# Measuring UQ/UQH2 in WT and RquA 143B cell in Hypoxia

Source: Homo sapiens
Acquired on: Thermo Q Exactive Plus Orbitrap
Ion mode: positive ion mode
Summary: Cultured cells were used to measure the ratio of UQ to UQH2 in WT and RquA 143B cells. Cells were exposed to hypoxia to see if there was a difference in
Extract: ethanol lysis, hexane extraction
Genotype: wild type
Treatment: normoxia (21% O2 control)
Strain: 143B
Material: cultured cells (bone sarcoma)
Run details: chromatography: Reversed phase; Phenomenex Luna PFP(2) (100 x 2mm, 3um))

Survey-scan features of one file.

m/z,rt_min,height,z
823.639,4.02,3.3e5,-
834.599,4.02,3.0e5,-
864.653,4.02,2.3e5,-
774.606,4.02,1.2e6,-
785.586,4.03,2.3e5,-
775.605,4.04,5.1e5,-
798.630,4.04,3.4e5,-
626.614,4.05,2.0e5,-
796.609,4.06,1.5e6,1
738.506,4.06,6.8e5,1
908.631,4.07,2.1e5,1
764.609,4.07,2.6e5,-
628.195,4.07,3.4e5,1
612.608,4.08,6.6e6,1
610.593,4.08,1.0e6,1
600.609,4.08,3.4e5,1
648.388,4.11,2.1e5,1
728.607,4.14,2.8e5,1
870.541,4.14,2.5e5,1
962.655,4.15,3.1e5,1
945.624,4.15,2.1e5,1
798.591,4.17,4.6e5,1
815.638,4.17,2.1e5,-
803.542,4.17,5.6e5,1
633.636,4.17,3.1e5,1
605.612,4.17,3.1e5,-
626.617,4.17,2.0e5,-
970.707,4.17,2.5e5,1
910.645,4.19,2.5e5,1
628.603,4.19,3.7e5,1
915.601,4.19,2.4e5,1
941.614,4.21,5.5e5,1
632.395,4.22,9.2e5,1
615.368,4.22,8.5e5,1
934.641,4.22,3.7e6,1
939.594,4.22,5.3e5,1
702.214,4.22,4.9e5,1
607.392,4.22,3.6e5,1
955.569,4.22,2.0e5,1
690.544,4.23,3.4e5,1
674.515,4.23,5.3e5,1
725.518,4.23,1.1e6,1
901.622,4.25,5.0e5,1
896.665,4.25,2.8e5,1
767.500,4.25,2.9e5,1
751.533,4.27,2.2e6,1
628.613,4.27,2.7e5,-
777.548,4.27,2.0e6,1
772.606,4.27,1.5e6,1
806.614,4.27,9.7e5,1
927.637,4.27,4.0e5,1
627.530,4.27,2.2e5,-
811.571,4.28,1.4e6,-
812.586,4.28,9.0e5,-
607.491,4.28,8.9e5,1
962.635,4.28,3.5e5,1
827.542,4.28,2.1e5,1
633.505,4.28,3.7e5,1
602.529,4.28,3.6e5,1
803.562,4.28,3.4e5,1
798.627,4.28,2.3e5,1
739.533,4.29,2.1e5,-
994.716,4.29,2.1e5,1
711.539,4.29,1.8e6,1
706.582,4.29,1.0e6,1
665.432,4.29,3.1e5,1
727.514,4.29,3.0e5,1
972.735,4.30,4.4e5,1
813.578,4.31,3.7e5,-
619.413,4.31,2.8e5,1
765.540,4.31,2.5e5,-
647.420,4.31,2.2e5,1
628.606,4.31,3.0e5,-
737.554,4.32,2.4e6,1
732.589,4.32,1.7e6,1
808.661,4.32,4.2e5,-
790.644,4.32,3.4e5,1
830.651,4.32,7.2e5,1
695.443,4.32,2.2e5,-
763.579,4.33,6.0e5,1
804.637,4.33,2.4e5,1
696.473,4.33,6.4e5,1
679.449,4.34,1.4e6,1
776.233,4.34,2.6e5,1
748.593,4.35,1.2e6,1
753.549,4.35,1.8e6,1
769.514,4.35,3.2e5,1
774.609,4.35,2.3e6,1
795.533,4.35,6.4e5,1
725.554,4.35,2.5e5,1
779.564,4.36,3.9e6,1
800.627,4.36,3.3e5,1
805.578,4.37,7.5e5,1
751.570,4.37,3.2e5,1
818.648,4.37,2.0e5,1
815.604,4.37,3.5e5,1
663.454,4.43,2.5e5,1
765.585,4.43,1.2e7,1
734.614,4.43,6.6e6,1
739.570,4.44,1.8e7,1
755.545,4.44,1.6e6,1
791.603,4.44,1.1e6,-
660.529,4.44,3.9e5,-
633.509,4.44,2.0e5,1
722.606,4.44,2.6e5,-
832.663,4.44,2.0e7,1
810.686,4.44,1.1e7,1
814.625,4.44,1.5e6,-
836.619,4.44,4.9e5,-
693.554,4.44,2.5e5,1
839.634,4.44,2.3e5,-
630.619,4.44,3.5e6,1
848.640,4.44,1.5e6,1
822.631,4.44,1.1e6,1
754.564,4.44,6.4e5,-
797.620,4.44,5.1e5,-
794.596,4.44,4.1e5,-
642.585,4.44,3.9e5,1
757.546,4.44,3.6e5,-
723.558,4.44,2.9e5,-
705.600,4.44,2.8e5,-
816.627,4.44,2.3e5,-
817.615,4.45,5.8e5,1
624.568,4.45,3.9e5,1
601.436,4.45,2.4e5,1
625.444,4.45,7.1e5,1
806.649,4.45,7.4e6,-
600.433,4.45,9.5e5,-
649.634,4.45,4.6e5,-
792.675,4.46,5.8e6,1
784.675,4.46,5.1e6,1
766.655,4.46,2.4e6,-
604.605,4.46,1.4e6,-
767.675,4.46,1.3e6,1
858.683,4.46,7.3e5,1
843.629,4.46,7.1e5,1
622.615,4.46,4.6e5,1
818.629,4.46,3.5e5,-
994.720,4.46,2.8e5,1
633.642,4.46,2.4e5,-
648.630,4.46,9.8e5,-
824.587,4.46,2.6e5,-
764.520,4.46,4.2e5,-
972.737,4.46,2.5e5,1
605.538,4.46,2.1e5,-
807.595,4.47,6.1e6,-
781.580,4.47,9.0e6,1
808.585,4.47,4.3e6,1
798.558,4.47,3.5e5,-
797.585,4.47,6.6e5,-
802.643,4.47,7.3e5,1
778.567,4.47,5.2e5,-
605.546,4.47,3.1e5,-
812.708,4.47,4.3e6,1
753.584,4.47,2.4e6,1
776.628,4.47,1.2e6,1
650.647,4.47,1.1e6,1
667.530,4.47,5.3e5,-
664.496,4.47,4.2e5,-
823.623,4.47,4.0e5,-
769.564,4.47,3.7e5,-
717.426,4.47,2.6e5,-
804.590,4.47,2.4e5,-
606.559,4.47,2.0e5,-
815.630,4.48,7.5e5,-
641.512,4.48,6.0e5,1
835.685,4.48,2.4e6,1
779.593,4.48,1.4e6,1
689.512,4.48,1.1e6,1
766.659,4.48,9.6e5,-
663.495,4.48,9.3e5,-
768.562,4.48,5.8e5,-
775.606,4.48,5.7e5,-
850.648,4.48,5.5e5,1
704.579,4.48,5.5e5,-
658.538,4.48,4.8e5,-
679.470,4.48,3.6e5,-
997.737,4.48,2.6e5,-
684.555,4.48,5.8e5,1
623.521,4.49,9.1e5,1
805.604,4.49,3.0e5,-
760.586,4.49,1.9e7,1
786.597,4.49,1.2e7,1
788.614,4.49,1.2e7,1
746.605,4.49,6.4e6,1
834.677,4.49,5.8e6,-
732.555,4.49,5.1e6,1
758.570,4.49,4.2e6,1
744.590,4.49,3.1e6,1
808.594,4.49,2.8e6,-
706.537,4.49,2.6e6,1
772.621,4.49,1.9e6,1
796.609,4.49,1.4e6,1
774.605,4.49,1.3e6,-
770.604,4.49,1.3e6,1
703.575,4.49,1.1e6,-
974.747,4.49,6.2e5,1
996.731,4.49,5.5e5,-
692.556,4.49,5.2e5,-
736.574,4.49,5.0e5,-
